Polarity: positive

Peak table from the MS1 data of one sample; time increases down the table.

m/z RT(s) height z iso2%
100.508 620 3.6e1 - -
111.519 620 3.0e1 - -
102.091 620 1.5e1 - -
154.989 621 2.9e1 - -
368.142 621 2.8e1 - -
360.309 623 2.7e1 - -
135.117 623 2.3e1 - -
111.521 623 2.1e1 - -
733.290 623 2.1e1 - -
112.518 623 1.8e1 - -
695.405 624 6.2e1 - -
182.977 624 3.2e1 - -
337.235 624 3.0e1 - -
191.177 624 2.3e1 - -
706.337 624 1.6e1 - -
368.640 624 1.4e1 - -
182.984 624 3.4e1 - -
111.979 624 2.3e1 - -
201.011 624 1.8e1 - -
115.964 625 3.0e1 - -
346.298 626 3.6e1 - -
142.961 626 1.5e1 - -
368.142 627 5.1e1 - -
186.955 627 3.9e1 - -
704.830 627 2.8e1 - -
571.235 627 2.5e1 - -
309.205 627 1.6e1 - -
705.330 628 6.2e1 2 -
404.335 628 3.5e1 - -
660.369 628 2.6e1 - -
243.207 628 2.3e1 - -
140.999 628 1.5e1 - -
520.273 628 6.7e1 - -
741.264 628 1.4e1 - -
366.142 629 5.5e1 2 -
498.307 629 3.6e1 - -
595.286 629 3.5e1 - -
201.007 629 1.6e1 - -
677.367 630 3.7e1 - -
336.264 630 2.6e1 - -
243.216 630 2.1e1 - -
577.263 630 1.9e1 - -
701.359 630 2.1e1 - -
516.318 630 1.7e1 - -
100.009 630 1.3e1 - -
695.395 631 6.5e1 - -
366.147 631 4.8e1 - -
139.989 631 3.2e1 - -
732.295 631 2.5e1 - -
571.239 631 2.4e1 - -
795.187 631 1.4e1 - -
573.233 632 1.4e1 - -
568.232 632 1.9e1 - -
184.986 634 2.4e1 - -
142.984 634 2.0e1 - -
140.992 634 1.9e1 - -
404.327 634 1.9e1 - -
478.284 634 2.3e1 - -
102.088 634 1.5e1 - -
275.199 635 2.6e1 - -
336.265 635 1.8e1 - -
128.951 635 4.7e1 - -
154.991 636 2.9e1 - -
595.294 636 1.8e1 - -
412.199 636 1.4e1 - -
140.999 638 2.2e1 - -
110.018 638 5.1e1 - -
143.960 638 2.6e1 - -
113.013 638 1.5e1 - -
367.144 639 4.2e1 - -
617.243 639 2.2e1 - -
128.954 639 3.8e1 - -
705.317 639 1.6e1 - -
184.983 640 3.4e1 - -
336.262 640 2.0e1 - -
201.011 640 1.6e1 - -
732.290 641 1.5e1 - -
497.305 641 2.1e1 - -
700.345 641 2.0e1 - -
335.258 643 6.4e1 - -
139.985 643 4.3e1 - -
111.983 643 2.4e1 - -
354.270 643 5.6e1 - -
140.994 643 2.5e1 - -
112.517 644 2.0e1 - -
169.976 644 1.6e1 - -
165.987 644 1.4e1 - -
367.147 645 4.9e1 - -
733.301 645 1.5e1 - -
521.278 646 1.6e1 - -
128.951 647 4.7e1 - -
695.405 647 3.8e1 - -
184.987 647 3.6e1 - -
571.241 647 1.4e1 - -
355.275 647 1.3e1 - -
731.293 648 4.9e1 1 -
733.276 648 2.1e1 - -
497.314 648 2.0e1 - -
102.091 648 1.5e1 - -
477.276 648 4.4e1 - -
